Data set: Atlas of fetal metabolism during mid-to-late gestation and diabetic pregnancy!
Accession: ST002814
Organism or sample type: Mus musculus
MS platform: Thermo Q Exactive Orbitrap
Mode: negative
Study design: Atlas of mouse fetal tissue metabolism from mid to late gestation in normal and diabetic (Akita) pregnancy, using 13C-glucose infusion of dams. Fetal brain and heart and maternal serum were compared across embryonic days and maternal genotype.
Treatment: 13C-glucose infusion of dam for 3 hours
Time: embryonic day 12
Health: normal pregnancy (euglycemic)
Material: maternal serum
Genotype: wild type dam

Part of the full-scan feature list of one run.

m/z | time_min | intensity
398.1286 | 8.73 | 2.2e5
313.1700 | 8.73 | 1.7e5
122.9659 | 8.73 | 1.0e5
103.0292 | 8.73 | 9.2e4
329.1316 | 8.73 | 8.5e4
156.9415 | 8.73 | 7.3e4
154.9457 | 8.73 | 6.8e4
232.9234 | 8.73 | 5.2e4
188.9379 | 8.73 | 5.0e4
173.9561 | 8.73 | 4.6e4
140.9640 | 8.73 | 4.3e4
174.9532 | 8.73 | 3.5e4
204.9117 | 8.73 | 3.2e4
259.0118 | 8.73 | 2.8e4
328.9237 | 8.73 | 2.7e4
134.9714 | 8.73 | 2.7e4
220.9350 | 8.73 | 2.4e4
228.9307 | 8.73 | 2.3e4
208.9334 | 8.73 | 2.2e4
180.9565 | 8.73 | 1.9e4
335.1374 | 8.73 | 1.9e4
411.0882 | 8.73 | 1.7e4
118.0395 | 8.73 | 1.6e4
261.0276 | 8.73 | 1.5e4
427.9633 | 8.73 | 1.4e4
320.8941 | 8.73 | 1.1e4
160.0235 | 8.78 | 7.6e4
184.9665 | 8.78 | 6.6e4
206.0453 | 8.78 | 4.8e4
94.9914 | 8.78 | 4.0e4
166.9558 | 8.78 | 3.6e4
239.0330 | 8.78 | 2.9e4
222.9139 | 8.78 | 2.8e4
101.0114 | 8.78 | 2.7e4
335.1516 | 8.78 | 2.4e4
235.9523 | 8.78 | 2.3e4
138.9400 | 8.78 | 2.2e4
172.9686 | 8.78 | 1.7e4
237.0903 | 8.78 | 1.6e4
103.0295 | 8.84 | 2.3e5
318.9781 | 8.84 | 1.5e5
385.1083 | 8.84 | 1.4e5
145.0308 | 8.84 | 1.4e5
145.0187 | 8.84 | 6.7e4
104.0329 | 8.84 | 5.7e4
206.9874 | 8.84 | 5.4e4
161.9922 | 8.84 | 4.1e4
167.9980 | 8.84 | 3.6e4
144.0286 | 8.84 | 2.3e4
145.0234 | 8.84 | 1.8e4
197.0474 | 8.84 | 1.5e4
72.9682 | 8.84 | 1.4e4
145.0327 | 8.90 | 1.3e5
145.0069 | 8.90 | 9.0e4
182.9380 | 8.90 | 7.6e4
274.1398 | 8.90 | 6.9e4
196.0439 | 8.90 | 6.2e4
199.0541 | 8.90 | 3.5e4
182.9295 | 8.90 | 3.4e4
503.1596 | 8.90 | 2.3e4
291.0823 | 8.95 | 2.1e5
291.0111 | 8.95 | 1.6e5
261.0717 | 8.95 | 1.5e5
221.0588 | 8.95 | 1.1e5
333.0579 | 8.95 | 1.1e5
337.0640 | 8.95 | 8.6e4
194.9045 | 8.95 | 7.9e4
356.8599 | 8.95 | 6.9e4
237.9874 | 8.95 | 5.1e4
210.0065 | 8.95 | 3.5e4
240.0172 | 8.95 | 3.1e4
299.0135 | 8.95 | 2.2e4
404.0516 | 8.95 | 2.1e4
307.0059 | 9.01 | 1.7e5
136.0221 | 9.01 | 1.6e5
288.9955 | 9.01 | 1.5e5
96.9426 | 9.01 | 1.4e5
352.8886 | 9.01 | 1.4e5
236.9014 | 9.01 | 1.3e5
326.9873 | 9.01 | 1.1e5
277.0319 | 9.01 | 1.1e5
194.9760 | 9.01 | 1.0e5
96.9580 | 9.01 | 9.7e4
182.9545 | 9.01 | 8.6e4
198.9164 | 9.01 | 8.1e4
359.0483 | 9.01 | 7.8e4
194.8725 | 9.01 | 7.6e4
194.9955 | 9.01 | 5.2e4
135.9434 | 9.01 | 3.8e4
167.0004 | 9.01 | 2.5e4
409.1428 | 9.01 | 1.6e4
137.9389 | 9.01 | 1.4e4
414.8440 | 9.07 | 3.3e5
140.9157 | 9.07 | 3.3e5
488.8750 | 9.07 | 3.2e5
220.8823 | 9.07 | 2.2e5
238.8930 | 9.07 | 1.9e5
432.8544 | 9.07 | 1.7e5
318.8591 | 9.07 | 1.7e5
122.9052 | 9.07 | 1.5e5
96.9795 | 9.07 | 1.3e5
336.8695 | 9.07 | 1.2e5
158.9237 | 9.07 | 1.1e5
96.9646 | 9.07 | 1.1e5
96.9924 | 9.07 | 9.3e4
601.9854 | 9.07 | 6.8e4
416.8360 | 9.07 | 6.6e4
624.7982 | 9.07 | 6.3e4
458.8512 | 9.07 | 4.9e4
300.8487 | 9.07 | 4.6e4
572.7864 | 9.07 | 4.5e4
330.8778 | 9.07 | 4.2e4
434.8486 | 9.07 | 3.2e4
398.8843 | 9.07 | 2.9e4
96.9828 | 9.07 | 2.8e4
383.1114 | 9.07 | 2.2e4
552.7998 | 9.07 | 2.1e4
232.9782 | 9.07 | 2.0e4
346.0911 | 9.07 | 1.7e4
182.9952 | 9.12 | 2.9e5
196.8933 | 9.12 | 2.6e5
608.8347 | 9.12 | 1.4e5
534.8017 | 9.12 | 1.4e5
632.7788 | 9.12 | 1.2e5
163.0232 | 9.12 | 1.1e5
194.9148 | 9.12 | 1.0e5
504.0092 | 9.12 | 7.7e4
586.8516 | 9.12 | 7.5e4
630.8170 | 9.12 | 7.2e4
706.8106 | 9.12 | 6.4e4
730.7553 | 9.12 | 5.6e4
428.8558 | 9.12 | 5.5e4
195.0157 | 9.12 | 5.3e4
292.8675 | 9.12 | 5.1e4
652.7526 | 9.12 | 4.5e4
392.9030 | 9.12 | 4.4e4
728.7921 | 9.12 | 4.3e4
496.8611 | 9.12 | 4.2e4
105.9343 | 9.12 | 4.1e4
474.8103 | 9.12 | 3.8e4
178.8829 | 9.12 | 3.1e4
352.9121 | 9.12 | 3.0e4
378.8851 | 9.12 | 2.8e4
414.8845 | 9.12 | 2.8e4
469.2014 | 9.12 | 2.8e4
237.9794 | 9.12 | 2.8e4
197.8934 | 9.12 | 2.8e4
258.9906 | 9.12 | 2.6e4
436.8255 | 9.12 | 2.6e4
293.0582 | 9.12 | 2.5e4
804.7848 | 9.12 | 2.4e4
646.7825 | 9.12 | 2.4e4
828.7313 | 9.12 | 2.3e4
826.7636 | 9.12 | 2.2e4
125.8986 | 9.12 | 2.0e4
111.0184 | 9.12 | 1.8e4
194.9085 | 9.12 | 1.7e4
122.0313 | 9.12 | 1.6e4
132.9956 | 9.18 | 3.4e5
133.0279 | 9.18 | 3.0e5
132.9715 | 9.18 | 2.5e5
96.9780 | 9.18 | 1.8e5
133.0179 | 9.18 | 1.7e5
261.0064 | 9.18 | 1.5e5
133.0324 | 9.18 | 1.3e5
96.9430 | 9.18 | 1.3e5
238.9757 | 9.18 | 1.1e5
182.9349 | 9.18 | 1.1e5
412.8678 | 9.18 | 9.9e4
133.0032 | 9.18 | 9.6e4
133.0169 | 9.18 | 9.6e4
182.9872 | 9.18 | 9.2e4
133.0194 | 9.18 | 8.0e4
532.8409 | 9.18 | 7.7e4
259.0213 | 9.18 | 6.6e4
194.9727 | 9.18 | 6.4e4
105.0177 | 9.18 | 5.3e4
275.0207 | 9.18 | 4.9e4
132.9977 | 9.18 | 4.8e4
96.9624 | 9.18 | 4.4e4
356.9980 | 9.18 | 4.0e4
358.9830 | 9.18 | 3.8e4
184.9516 | 9.18 | 2.7e4
518.8169 | 9.18 | 2.3e4
254.9354 | 9.18 | 2.3e4
233.9998 | 9.18 | 2.1e4
107.9326 | 9.18 | 1.9e4
623.9674 | 9.18 | 1.8e4
143.0109 | 9.18 | 1.6e4
133.0289 | 9.23 | 2.7e5
133.0543 | 9.23 | 2.3e5
133.0072 | 9.23 | 2.0e5
133.0235 | 9.23 | 1.1e5
133.0313 | 9.23 | 9.9e4
182.8963 | 9.23 | 8.9e4
133.0005 | 9.23 | 8.9e4
182.9543 | 9.23 | 8.5e4
454.8365 | 9.23 | 7.9e4
133.0053 | 9.23 | 7.7e4
434.8621 | 9.23 | 7.5e4
118.0120 | 9.23 | 6.1e4
406.0326 | 9.23 | 5.9e4
272.9464 | 9.23 | 5.0e4
133.9748 | 9.23 | 4.7e4
526.8223 | 9.23 | 4.4e4
330.8691 | 9.23 | 3.9e4
374.9458 | 9.23 | 3.8e4
133.0353 | 9.23 | 3.7e4
72.9914 | 9.23 | 3.5e4
308.9671 | 9.23 | 3.4e4
252.9718 | 9.23 | 3.3e4
316.9528 | 9.23 | 3.2e4
168.9894 | 9.23 | 3.0e4
182.9437 | 9.23 | 2.6e4
137.0231 | 9.23 | 2.2e4
316.9081 | 9.23 | 1.7e4
200.0018 | 9.23 | 1.5e4
133.0527 | 9.29 | 1.5e5
314.8918 | 9.29 | 3.8e4
699.0559 | 9.29 | 3.5e4
276.9694 | 9.29 | 3.5e4
428.8438 | 9.29 | 2.9e4
574.7951 | 9.29 | 2.2e4
525.9913 | 9.29 | 1.5e4
293.1344 | 9.34 | 1.3e5
96.9421 | 9.34 | 6.4e4
531.1083 | 9.34 | 6.1e4
629.0850 | 9.34 | 5.7e4
601.0793 | 9.34 | 5.6e4
232.9012 | 9.34 | 3.9e4
146.0078 | 9.34 | 3.6e4
236.9869 | 9.34 | 3.6e4
299.1543 | 9.34 | 3.5e4
215.1135 | 9.34 | 3.0e4
137.9800 | 9.34 | 2.4e4
88.0024 | 9.34 | 1.5e4
187.0960 | 9.34 | 1.4e4
405.1263 | 9.40 | 3.3e5
313.1700 | 9.40 | 3.1e5
341.1758 | 9.40 | 1.5e5
310.1599 | 9.40 | 1.3e5
304.9903 | 9.40 | 1.1e5
187.1073 | 9.40 | 8.8e4
433.1320 | 9.40 | 8.3e4
503.1027 | 9.40 | 8.0e4
411.1464 | 9.40 | 7.4e4
338.1660 | 9.40 | 6.8e4
356.9534 | 9.40 | 6.4e4
216.9147 | 9.40 | 4.1e4
391.1107 | 9.40 | 3.8e4
329.1316 | 9.40 | 3.7e4
525.0853 | 9.40 | 3.7e4
623.0620 | 9.40 | 3.6e4
408.1363 | 9.40 | 3.4e4
314.0175 | 9.40 | 3.2e4
134.9863 | 9.40 | 2.6e4
263.1601 | 9.40 | 2.4e4
161.0074 | 9.40 | 2.4e4
439.1521 | 9.40 | 2.1e4
509.1225 | 9.40 | 2.0e4
158.0806 | 9.40 | 2.0e4
189.1141 | 9.40 | 2.0e4
455.1143 | 9.40 | 2.0e4
721.0385 | 9.40 | 2.0e4
125.8986 | 9.40 | 1.7e4
346.9917 | 9.40 | 1.5e4
296.1441 | 9.40 | 1.4e4
94.9822 | 9.40 | 1.1e4
258.9768 | 9.45 | 1.2e5
314.8789 | 9.45 | 1.1e5
145.0966 | 9.45 | 7.4e4
203.1024 | 9.45 | 4.8e4
427.1080 | 9.45 | 4.8e4
346.9463 | 9.45 | 4.6e4
128.9838 | 9.45 | 4.3e4
210.0235 | 9.45 | 4.0e4
326.9721 | 9.45 | 3.8e4
328.9357 | 9.45 | 3.2e4
138.0384 | 9.45 | 3.2e4
415.0348 | 9.45 | 3.1e4
289.1142 | 9.45 | 2.8e4
350.8994 | 9.45 | 2.0e4
213.0333 | 9.45 | 1.8e4
357.1377 | 9.45 | 1.5e4
426.9120 | 9.45 | 1.4e4
246.0608 | 9.51 | 1.3e5
152.9847 | 9.51 | 1.1e5
182.9375 | 9.51 | 8.5e4
272.9229 | 9.51 | 5.6e4
135.0694 | 9.51 | 4.3e4
135.0118 | 9.51 | 4.2e4
217.1178 | 9.51 | 3.9e4
232.8923 | 9.51 | 3.7e4
135.0230 | 9.51 | 2.6e4
211.0000 | 9.51 | 2.6e4
139.0417 | 9.51 | 2.6e4
299.0428 | 9.51 | 2.1e4
388.9641 | 9.51 | 2.1e4
310.9871 | 9.51 | 2.0e4
476.8187 | 9.51 | 1.9e4
206.9816 | 9.51 | 1.7e4
505.9864 | 9.51 | 1.5e4
425.0791 | 9.56 | 7.6e4
195.9908 | 9.56 | 5.6e4
220.0448 | 9.56 | 5.1e4
184.9668 | 9.56 | 4.5e4
176.0184 | 9.56 | 3.5e4
228.9953 | 9.56 | 3.2e4
298.0450 | 9.56 | 3.1e4
134.9238 | 9.56 | 2.3e4
124.0058 | 9.56 | 2.1e4
456.8446 | 9.56 | 2.0e4
352.8506 | 9.56 | 1.7e4
352.8599 | 9.56 | 1.6e4
159.0284 | 9.56 | 1.4e4
104.0338 | 9.56 | 1.4e4
418.0032 | 9.56 | 1.4e4
331.8996 | 9.56 | 1.2e4
100.0388 | 9.56 | 1.2e4
234.9125 | 9.61 | 9.0e4
336.8859 | 9.61 | 7.7e4
362.0495 | 9.61 | 2.6e4
335.1000 | 9.61 | 1.6e4
179.0181 | 9.61 | 1.5e4
234.9251 | 9.61 | 1.4e4
252.9232 | 9.67 | 2.8e5
118.9500 | 9.67 | 1.8e5
308.0563 | 9.67 | 1.4e5
330.9003 | 9.67 | 9.3e4
152.9255 | 9.67 | 8.0e4
312.8899 | 9.67 | 6.8e4
238.9092 | 9.67 | 6.1e4
348.9107 | 9.67 | 5.1e4
276.8941 | 9.67 | 4.9e4
180.9506 | 9.67 | 4.9e4
220.8984 | 9.67 | 4.8e4
94.9914 | 9.67 | 4.7e4
356.9979 | 9.67 | 3.2e4
270.9338 | 9.67 | 3.2e4
294.9045 | 9.67 | 3.1e4
175.0345 | 9.67 | 2.8e4
358.8855 | 9.67 | 2.8e4
428.0145 | 9.67 | 2.6e4
238.8969 | 9.67 | 2.5e4
175.9450 | 9.67 | 2.5e4
204.9372 | 9.67 | 2.4e4
396.8524 | 9.67 | 2.3e4
254.9190 | 9.67 | 2.0e4
358.8677 | 9.67 | 1.9e4
426.8877 | 9.67 | 1.8e4
262.0314 | 9.67 | 1.5e4
410.8784 | 9.67 | 1.5e4
374.8706 | 9.67 | 1.4e4
307.0790 | 9.67 | 1.4e4
235.9524 | 9.67 | 1.4e4
408.8771 | 9.67 | 1.4e4
276.8653 | 9.67 | 1.2e4
390.8668 | 9.67 | 1.2e4
267.0741 | 9.67 | 1.1e4
185.1168 | 9.67 | 1.0e4
310.8694 | 9.67 | 9.6e3
259.0214 | 9.73 | 1.6e5
351.0555 | 9.73 | 1.0e5
136.9605 | 9.73 | 9.1e4
194.9046 | 9.73 | 7.4e4
199.9680 | 9.73 | 5.2e4
352.0589 | 9.73 | 4.1e4
254.8745 | 9.73 | 3.2e4
246.9906 | 9.73 | 3.0e4
253.9227 | 9.73 | 2.4e4
356.8965 | 9.73 | 2.3e4
353.0620 | 9.73 | 2.0e4
278.8894 | 9.73 | 1.8e4
178.9019 | 9.73 | 1.6e4
236.8726 | 9.73 | 1.5e4
241.0584 | 9.73 | 1.4e4
380.8675 | 9.73 | 1.4e4
298.8761 | 9.73 | 1.2e4
188.0915 | 9.73 | 1.1e4
182.8989 | 9.79 | 7.5e4
116.9269 | 9.79 | 7.3e4
136.9480 | 9.79 | 7.1e4
260.8913 | 9.79 | 4.1e4
372.1162 | 9.79 | 3.1e4
316.8867 | 9.79 | 2.3e4
294.8670 | 9.79 | 1.5e4
354.0652 | 9.79 | 1.3e4
300.9015 | 9.79 | 1.2e4
80.0102 | 9.79 | 9.4e3
129.0370 | 9.79 | 8.9e3
274.1399 | 9.84 | 1.6e5
118.9970 | 9.84 | 7.3e4
303.0821 | 9.84 | 4.9e4
302.1459 | 9.84 | 4.9e4
208.9333 | 9.84 | 2.0e4
212.0390 | 9.84 | 1.6e4
167.9427 | 9.84 | 1.5e4
458.8448 | 9.84 | 9.5e3
184.9840 | 9.90 | 1.1e5
196.9276 | 9.90 | 5.4e4
